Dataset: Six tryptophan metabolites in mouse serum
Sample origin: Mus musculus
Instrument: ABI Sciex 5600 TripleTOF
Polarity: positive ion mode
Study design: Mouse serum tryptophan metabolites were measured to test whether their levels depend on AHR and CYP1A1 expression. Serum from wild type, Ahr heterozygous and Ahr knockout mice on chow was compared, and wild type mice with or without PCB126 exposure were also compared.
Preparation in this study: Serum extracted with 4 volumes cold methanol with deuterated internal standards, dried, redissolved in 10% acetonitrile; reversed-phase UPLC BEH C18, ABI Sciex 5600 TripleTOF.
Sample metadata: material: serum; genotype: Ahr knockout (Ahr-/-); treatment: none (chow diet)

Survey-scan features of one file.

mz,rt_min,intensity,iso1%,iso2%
389.2675,11.53,1.3e5,30,-
813.5490,11.53,1.1e5,64,-
371.2578,11.53,8.3e4,22,-
815.5632,11.53,7.1e4,43,-
837.5427,11.53,6.4e4,-,-
429.2608,11.53,5.4e4,20,-
335.2368,11.53,1.3e4,21,-
424.3056,11.53,1.1e4,20,9
343.2629,11.53,3.6e3,-,-
869.4786,11.53,3.6e3,-,-
391.2835,11.57,2.7e5,29,3
373.2733,11.57,1.9e5,26,3
431.2764,11.57,1.0e5,25,4
355.2627,11.57,6.3e4,26,4
337.2520,11.57,5.5e3,-,-
441.2086,11.57,1.9e3,24,-
549.2365,11.57,1.8e3,-,-
407.2788,11.61,4.1e4,22,-
397.1829,11.61,1.7e4,-,-
473.3254,11.61,3.2e3,47,-
455.3147,11.61,3.0e3,40,-
237.1486,11.66,7.3e3,15,-
250.1775,11.74,3.5e3,14,-
228.1955,11.74,2.5e3,19,-
311.1828,11.79,7.1e4,20,2
407.2787,11.79,2.8e4,39,-
271.1904,11.79,2.0e4,16,-
289.2011,11.79,1.9e4,-,-
429.2606,11.79,1.2e4,31,-
411.1982,11.79,9.7e3,18,-
390.2717,11.79,2.8e3,-,-
342.1126,11.79,1.5e3,-,-
229.1432,11.83,3.2e3,-,-
255.1590,11.87,2.3e3,10,-
457.3299,11.96,1.0e4,29,-
439.3198,11.96,4.4e3,-,-
475.3405,11.96,2.6e3,-,-
373.2738,12.00,1.7e4,27,5
483.2567,12.00,9.4e3,-,-
355.2630,12.00,5.2e3,-,-
443.2645,12.00,3.7e3,-,-
342.2632,12.00,3.0e3,-,-
227.1638,12.00,1.8e3,-,-
261.1459,12.00,1.7e3,-,-
392.2869,12.00,1.5e3,-,-
411.1990,12.04,5.4e4,-,-
389.2175,12.04,1.6e4,-,-
257.1744,12.04,4.0e3,-,-
389.2685,12.09,1.0e5,24,-
407.2792,12.09,5.8e4,26,-
429.2612,12.09,3.6e4,24,-
371.2578,12.09,2.1e4,21,-
353.2471,12.09,1.2e4,24,-
343.2636,12.09,1.7e3,-,-
512.3337,12.13,5.6e3,10,-
534.3147,12.13,5.3e3,27,-
424.3046,12.22,2.8e3,-,-
302.2148,12.26,1.2e4,-,-
353.1926,12.26,7.2e3,-,-
309.1307,12.26,3.1e3,-,-
425.2145,12.30,8.9e4,19,-
403.2325,12.30,2.9e4,-,-
385.2219,12.30,6.1e3,-,-
397.1826,12.30,4.2e3,14,-
420.2582,12.30,4.1e3,-,-
253.1427,12.30,3.5e3,-,-
447.1966,12.30,2.3e3,-,-
257.1747,12.30,2.1e3,-,-
365.1932,12.30,1.4e3,-,-
817.5794,12.35,1.1e6,75,-
839.5625,12.35,6.6e5,41,9
373.2731,12.35,4.8e5,-,-
355.2627,12.35,3.3e5,30,-
374.2770,12.35,2.2e5,-,-
431.2769,12.35,8.6e4,27,-
391.2843,12.35,3.7e4,24,4
834.6065,12.35,3.3e4,-,-
426.3212,12.35,2.2e4,25,-
801.5782,12.35,2.0e4,-,-
447.2493,12.35,2.7e3,-,-
506.2392,12.39,3.6e3,-,-
503.2304,12.39,2.9e3,-,-
507.2677,12.39,2.7e3,-,-
441.2082,12.39,2.2e3,-,-
358.2811,12.43,2.8e4,-,-
473.3237,12.43,2.4e3,41,-
325.1979,12.48,5.9e4,19,-
285.2053,12.48,2.1e4,-,-
303.2162,12.48,1.7e4,-,-
536.3315,12.48,3.5e3,37,-
437.2145,12.48,2.4e3,-,-
409.1599,12.48,2.2e3,-,-
558.3154,12.48,2.0e3,-,-
237.1483,12.48,1.9e3,-,-
469.2393,12.52,8.5e3,-,-
457.3308,12.52,2.4e3,-,-
616.1767,12.52,1.8e3,-,-
482.2914,12.52,1.8e3,-,-
501.3193,12.52,1.6e3,-,-
469.3281,12.52,1.5e3,-,-
